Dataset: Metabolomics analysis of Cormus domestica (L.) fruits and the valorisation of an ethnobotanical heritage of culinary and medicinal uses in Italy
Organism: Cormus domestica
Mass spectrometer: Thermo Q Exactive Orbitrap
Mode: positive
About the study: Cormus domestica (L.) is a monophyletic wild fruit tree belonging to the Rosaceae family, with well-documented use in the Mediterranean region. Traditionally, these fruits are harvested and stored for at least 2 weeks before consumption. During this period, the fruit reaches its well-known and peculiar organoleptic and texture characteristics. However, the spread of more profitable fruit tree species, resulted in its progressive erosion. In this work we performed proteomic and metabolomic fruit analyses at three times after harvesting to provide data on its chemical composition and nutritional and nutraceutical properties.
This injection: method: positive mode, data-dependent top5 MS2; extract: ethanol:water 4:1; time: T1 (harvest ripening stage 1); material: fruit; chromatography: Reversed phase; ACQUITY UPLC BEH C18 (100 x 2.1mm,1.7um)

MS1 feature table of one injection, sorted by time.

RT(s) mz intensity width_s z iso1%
413 315.1778 1.2e6 7 - -
413 301.1644 5.8e5 4 - -
414 221.1145 1.2e6 4 - -
414 143.0336 9.4e5 14 - -
414 331.2169 5.8e5 4 - -
415 173.9847 3.7e6 24 - -
415 193.1196 2.2e6 4 - -
415 153.1272 2.0e6 5 - -
415 341.1569 6.9e5 4 - -
416 263.1616 1.7e6 5 - -
416 223.1690 1.1e6 5 - -
416 179.1036 7.3e5 3 - -
416 305.1358 6.8e5 11 - -
417 415.6485 1.0e6 3 3 84
417 157.1222 9.7e5 6 - -
417 622.9693 8.4e5 3 2 57
417 422.9758 7.6e5 3 3 94
417 430.3032 7.4e5 4 3 85
417 633.9602 6.6e5 3 2 71
417 171.1018 5.8e5 9 - -
417 225.1094 4.3e6 4 1 11
417 181.1222 2.0e6 4 - -
417 239.1614 1.5e6 4 - -
417 203.1039 1.2e6 4 - -
417 171.1377 1.2e6 7 - -
417 231.1589 6.6e5 7 - -
417 130.9651 5.8e5 167 - -
417 199.1329 5.7e5 6 - -
418 277.1409 2.9e6 5 1 14
418 241.1771 2.6e6 3 - -
418 313.1619 1.9e6 6 1 17
418 237.1483 1.5e6 5 - -
418 445.2042 6.9e5 3 - -
418 183.1742 5.9e5 3 - -
419 309.1671 2.1e6 7 1 18
419 325.1619 1.2e6 20 - -
419 140.0680 1.0e6 8 - -
419 455.2250 5.5e5 25 - -
420 311.1463 6.7e6 7 1 15
420 129.0521 4.7e6 9 - -
420 297.1672 1.6e6 8 - -
420 169.1223 9.8e5 71 - -
420 337.1620 9.6e5 5 - -
420 334.2221 8.5e5 9 - -
421 453.2092 3.9e6 3 1 20
421 279.1566 2.7e6 6 1 14
421 265.1772 1.4e6 3 - -
421 157.0860 8.3e5 6 - -
421 274.2011 8.2e5 6 - -
421 355.1725 6.6e5 4 - -
422 191.1037 5.4e5 6 - -
422 261.2058 1.7e6 7 1 16
422 453.3431 8.8e5 5 - -
422 543.4054 6.5e5 3 - -
423 1040.7450 3.3e6 3 - -
423 528.8588 2.6e6 3 2 61
423 234.1696 1.5e6 4 - -
423 145.1221 1.3e6 4 - -
423 236.1853 1.0e6 4 - -
423 266.1961 1.0e6 3 - -
423 536.8451 8.0e5 3 - -
423 243.1590 7.4e5 5 - -
423 539.8545 7.0e5 4 2 94
423 163.1327 6.6e5 5 - -
423 565.8611 6.6e5 3 - -
423 149.0807 5.3e5 3 - -
424 243.0991 3.0e6 4 - -
424 289.0956 2.7e6 4 - -
424 98.9840 1.6e6 6 - -
424 74.0599 9.7e5 258 - -
424 280.2116 8.1e5 4 - -
424 305.0679 8.0e5 3 - -
424 89.0595 7.2e5 5 - -
424 313.0621 6.2e5 3 - -
425 233.0910 1.7e6 6 - -
425 211.1091 1.2e6 6 1 21
426 241.1770 4.4e6 3 1 12
426 201.1847 1.1e6 3 - -
426 183.1742 8.3e5 3 - -
426 299.1464 5.7e5 7 - -
426 125.9861 3.3e6 30 - -
426 425.2143 1.1e6 48 - -
427 311.1463 2.5e6 4 - -
427 177.0882 1.4e6 4 - -
427 321.1671 1.2e6 6 - -
428 141.9584 3.3e6 33 - -
428 369.1881 1.9e6 7 1 18
428 313.1619 1.7e6 5 1 16
428 211.1303 7.5e5 9 - -
428 305.1357 6.8e5 3 - -
428 103.0752 6.7e5 94 - -
430 265.1408 1.7e6 14 - -
430 162.9915 1.3e6 13 - -
430 265.1772 4.0e6 6 1 19
430 214.0893 3.2e6 5 - -
430 236.0713 2.4e6 4 - -
430 241.1770 2.2e6 3 - -
430 207.1741 7.3e5 6 - -
430 149.1323 7.2e5 6 - -
430 225.1846 6.9e5 14 - -
431 244.2057 4.1e6 4 1 18
431 249.1478 1.1e6 4 - -
431 271.1302 9.6e5 3 - -
431 217.1195 6.6e5 3 - -
432 283.1882 1.2e6 4 - -
432 588.4091 1.0e6 4 2 62
432 566.4273 9.8e5 3 2 60
432 305.1721 8.8e5 5 - -
433 383.2037 1.7e6 6 1 19
433 302.2324 5.3e5 3 - -
434 277.1409 4.2e6 5 1 16
434 123.0803 4.2e6 16 1 10
434 239.1640 2.6e6 4 - -
434 385.1830 1.8e6 15 - -
434 439.2299 1.3e6 11 1 22
434 221.1534 9.2e5 4 - -
434 143.0334 8.1e5 5 - -
434 228.2320 5.7e5 3 - -
434 336.2894 5.6e5 4 - -
434 383.1675 5.3e5 14 - -
435 217.1432 5.3e6 4 1 11
435 203.1275 3.0e6 4 - -
435 353.1932 1.6e6 4 - -
435 311.1829 1.4e6 9 - -
435 469.2404 7.8e5 4 - -
435 185.1173 7.0e5 4 - -
436 401.2143 2.1e6 4 1 21
436 235.1691 7.6e5 4 - -
437 293.1722 4.6e6 9 1 18
437 113.0596 3.0e6 5 - -
437 469.2041 1.1e6 5 - -
437 327.1777 1.0e6 25 - -
437 263.1252 7.1e5 7 - -
438 334.2738 2.9e6 4 1 24
438 307.1514 2.1e6 9 1 17
438 209.1507 2.1e6 4 - -
438 271.1902 1.1e6 8 - -
438 285.1693 8.3e5 8 - -
438 151.1480 8.0e5 5 - -
438 169.1585 7.1e5 6 - -
439 261.1459 2.0e6 4 - -
439 135.0803 7.6e5 7 - -
439 241.1407 4.2e6 5 1 11
439 209.1145 3.0e6 7 1 10
439 144.1381 2.7e6 4 - -
439 187.1327 1.6e6 6 - -
439 263.1618 1.4e6 7 - -
440 239.1623 2.4e6 6 - -
440 162.9915 1.3e6 11 - -
440 513.2667 7.0e5 5 - -
440 201.1483 5.8e5 9 - -
441 277.1409 1.9e6 5 - -
441 230.1748 8.4e5 3 - -
441 214.2163 6.2e5 3 - -
442 143.0335 7.5e5 8 - -
443 644.9514 1.7e6 4 2 59
443 622.9696 9.3e5 6 - -
443 443.2249 8.5e5 21 - -
443 244.2270 8.1e5 3 - -
443 633.9605 8.1e5 3 - -
443 207.1351 7.3e5 4 - -
443 195.0779 2.7e6 4 - -
443 173.0960 1.4e6 3 - -
443 337.1983 1.3e6 5 - -
443 319.1878 9.3e5 6 - -
444 239.1250 1.6e6 5 - -
444 381.1881 1.6e6 9 - -
444 143.0334 7.9e5 3 - -
445 265.1773 6.7e6 4 1 15
445 225.1846 6.2e5 6 - -
446 125.9861 3.9e6 24 - -
446 389.2506 1.6e6 7 - -
446 115.0388 9.0e5 26 - -
446 557.2930 5.3e5 3 - -
448 191.1640 6.8e6 4 1 11
448 353.1932 2.2e6 5 1 17
448 192.1381 1.7e6 4 - -
448 162.9914 1.2e6 3 - -
448 115.1116 1.0e6 4 - -
448 236.2218 9.8e5 4 - -
448 173.1534 5.8e5 3 - -
448 251.1251 2.6e6 4 - -
448 179.1037 1.9e6 4 - -
448 139.1116 1.7e6 7 - -
448 157.1221 1.2e6 5 - -
448 261.1096 5.6e5 4 - -
449 229.1431 6.5e5 5 - -
450 295.1514 2.3e6 6 1 14
450 293.1357 1.5e6 4 - -
450 336.2894 9.3e5 9 - -
450 178.1224 8.7e5 10 - -
450 179.1067 7.1e5 4 - -
451 701.4933 2.3e6 5 2 68
451 255.1565 1.8e6 6 - -
451 281.1357 1.5e6 5 - -
451 679.5113 1.1e6 5 2 78
451 143.0334 8.2e5 6 - -
451 690.5023 6.8e5 3 2 112
451 349.1618 6.5e5 9 - -
452 341.1204 4.1e6 3 - -
452 221.1506 1.7e6 4 - -
452 275.1615 1.7e6 6 - -
452 365.1931 1.2e6 8 1 20
452 199.1691 9.9e5 5 - -
452 237.1457 2.6e6 4 - -
452 223.1301 1.9e6 7 - -
452 184.9853 1.6e6 156 - -
452 253.1795 1.3e6 6 - -
452 171.1377 9.3e5 6 - -
452 151.1479 8.3e5 3 - -
452 193.1196 6.9e5 3 - -
452 215.1639 6.7e5 6 - -
452 229.1796 6.3e5 3 - -
452 207.1740 5.5e5 5 - -
453 265.1772 4.4e6 6 1 15
453 272.2581 7.8e5 8 - -
453 357.1882 5.9e5 6 - -
454 369.1880 5.4e6 7 1 19
454 125.9861 4.3e6 6 - -
454 241.1406 2.6e6 5 - -
454 199.1300 1.6e6 6 - -
454 385.2194 8.9e5 6 - -
454 187.1327 7.7e5 10 - -
455 163.0387 3.8e6 4 - -
455 181.0493 3.7e6 4 - -
455 263.1615 3.0e6 4 1 19
455 241.1771 9.2e5 9 - -
455 246.2425 6.0e5 6 - -
456 471.2197 9.4e5 6 - -
456 143.0335 7.4e5 17 - -
456 281.1721 5.1e6 9 1 13
456 265.1408 1.3e6 5 - -
456 162.9914 1.2e6 9 - -
456 141.1272 8.9e5 8 - -
456 225.1484 7.0e5 5 - -
456 334.2738 5.6e5 6 - -
457 758.0353 2.5e6 4 2 85
457 197.1143 1.6e6 4 - -
457 335.1826 1.4e6 21 1 21
457 736.0533 1.3e6 3 2 85
457 173.1646 1.3e6 3 - -
457 747.0443 1.1e6 3 2 79
458 172.1693 1.4e6 4 - -
458 261.1459 1.1e6 4 - -
458 228.2319 7.9e5 4 - -
459 125.9861 4.4e6 7 - -
459 395.1673 1.8e6 3 - -
460 239.1250 1.9e6 6 - -
460 293.1358 1.3e6 4 - -
460 427.2301 1.1e6 24 - -
460 221.1145 1.0e6 4 - -
461 447.2198 1.5e6 4 - -
462 792.5955 8.9e5 3 2 93
462 385.1831 8.2e5 5 - -
462 803.5862 6.9e5 3 2 91
463 151.1480 3.8e6 3 - -
463 229.1796 3.3e6 3 1 13
463 169.1585 1.8e6 3 - -
463 814.5774 1.8e6 5 2 86
463 215.1640 1.4e6 5 - -
463 337.1983 1.4e6 6 - -
463 550.7147 1.1e6 3 3 96
463 528.7326 1.0e6 5 3 111
463 232.1905 8.6e5 3 - -
463 259.1282 5.3e5 6 - -
463 348.2895 5.3e5 4 - -
464 186.2214 2.2e6 4 - -
464 369.2247 6.8e5 6 - -
464 313.1620 5.8e5 7 - -
465 141.9584 3.7e6 40 - -
465 363.1775 8.2e5 10 - -
465 183.1378 8.1e5 5 - -
465 263.1615 2.6e6 4 - -
465 162.9914 1.4e6 9 - -
465 244.2268 1.2e6 3 - -
465 233.1508 1.1e6 4 - -
465 437.2143 6.6e5 6 - -
465 193.1585 6.3e5 4 - -
467 239.1615 3.4e6 4 - -
467 241.1406 2.1e6 4 - -
467 261.1459 1.3e6 7 - -
467 197.1536 1.3e6 8 - -
467 588.4093 1.2e6 5 3 113
467 247.1302 6.9e5 3 - -
467 573.7546 5.5e5 3 3 121
468 223.1683 2.1e6 6 - -
468 566.4273 1.1e6 6 3 111
468 243.1126 8.4e5 3 - -
468 205.1585 7.9e5 6 - -
468 871.6209 7.8e5 3 2 61
468 221.1145 7.0e5 3 - -
468 339.2142 6.3e5 15 - -
468 177.1636 5.5e5 3 - -
468 581.0818 5.4e5 3 3 135
469 237.1846 1.3e6 5 - -
469 277.1773 6.7e6 5 1 18
469 255.1952 4.0e6 5 1 17
469 539.2094 1.5e6 3 - -
469 325.1620 1.0e6 6 - -
469 172.2057 1.0e6 4 - -
469 272.2218 6.5e5 4 - -
470 321.2034 9.4e5 4 - -
471 141.9584 4.0e6 10 - -
471 277.1409 2.9e6 4 - -
471 255.1589 2.0e6 4 - -
471 334.2738 7.1e5 5 - -
471 272.1854 6.7e5 3 - -
471 197.1647 5.9e5 3 - -
472 278.0278 1.9e6 4 - -
472 256.0458 1.7e6 4 - -
472 162.9912 1.2e6 8 - -
472 626.1041 9.6e5 4 3 114
472 604.1219 7.3e5 4 3 126
473 115.0388 8.2e5 65 - -
473 246.2425 8.1e5 3 - -
473 280.9953 7.5e5 174 - -
473 143.0335 7.3e5 19 - -
473 267.1928 3.5e6 4 - -
473 227.1040 7.0e5 3 - -
473 336.2894 6.5e5 4 - -
474 423.2351 7.1e5 23 - -
475 266.1725 5.3e6 3 - -
475 244.1906 4.9e6 4 - -
475 226.1799 3.4e6 4 - -
475 289.1772 5.9e5 4 - -
476 346.3102 6.6e6 9 1 22
476 202.2163 1.3e6 3 - -
476 297.1960 9.4e5 6 - -
476 642.1513 5.7e5 3 - -
477 249.1847 1.5e6 4 - -
477 210.9992 1.2e6 4 - -
477 271.1666 8.8e5 3 - -
478 262.0329 2.8e6 5 - -
478 351.1776 2.6e6 10 1 22
478 237.1457 2.0e6 7 1 13
478 240.0509 1.4e6 5 - -
478 228.2320 1.0e6 4 - -
478 229.1796 9.3e5 6 - -
478 360.2893 6.8e5 3 - -
479 282.2038 6.6e6 4 1 16
479 228.1956 5.6e6 4 1 14
479 250.1775 5.4e6 4 1 14
479 125.9861 4.6e6 19 - -
479 247.1302 2.3e6 4 - -
479 225.1485 1.4e6 5 - -
479 165.1272 1.3e6 4 - -
479 367.2090 9.5e5 44 - -
480 279.0932 5.3e6 4 1 18
480 301.0751 3.4e6 4 1 19
480 139.0544 1.5e6 179 - -
480 447.2925 1.3e6 6 1 27
480 249.1458 9.4e5 6 - -
481 323.1463 7.0e5 7 - -
482 213.1847 6.7e5 5 - -
482 129.0521 5.1e6 102 - -
482 141.9585 4.2e6 24 - -
482 149.9526 3.6e6 244 - -
482 295.1880 1.9e6 5 - -
482 225.1958 9.2e5 3 - -
482 443.2251 6.0e5 3 - -
482 407.2038 5.6e5 80 - -
483 226.1224 3.0e6 4 - -
483 248.1044 2.6e6 4 1 18
483 323.1828 9.6e5 12 - -
483 198.1850 9.1e5 4 - -
483 335.2191 8.4e5 5 - -
483 347.1827 8.3e5 6 - -
484 194.1514 3.4e6 4 - -
485 223.1690 2.1e6 5 - -
485 529.2254 1.0e6 3 - -
485 377.3160 6.1e5 3 - -
485 145.9897 6.1e5 366 - -
486 239.1251 6.5e6 4 1 11
486 346.3102 4.0e6 4 - -
486 217.1432 2.8e6 4 - -
486 127.9792 2.1e6 173 - -
486 383.1676 1.4e6 4 - -
486 363.2140 8.1e5 8 - -
486 411.2353 7.6e5 16 - -
486 225.1847 7.6e5 6 - -
486 228.2320 7.1e5 4 - -
486 261.1460 2.0e6 4 - -
486 245.1510 1.9e6 6 1 15
486 247.1666 1.5e6 6 - -
486 267.1930 1.1e6 6 - -
486 207.1742 1.1e6 6 - -
486 362.3051 1.0e6 6 - -
486 221.1535 6.6e5 6 - -
486 186.9809 6.5e5 143 - -
487 105.0333 2.6e6 3 - -
487 151.9495 2.1e6 244 - -
487 239.1638 1.4e6 6 - -
487 205.0624 1.2e6 3 - -
487 349.1984 1.1e6 15 - -
487 305.2086 7.7e5 5 - -
487 205.1585 7.5e5 6 - -
488 251.1616 2.9e6 4 - -
488 281.2088 8.9e5 6 - -
488 243.1953 8.6e5 4 - -
488 247.1302 7.1e5 4 - -
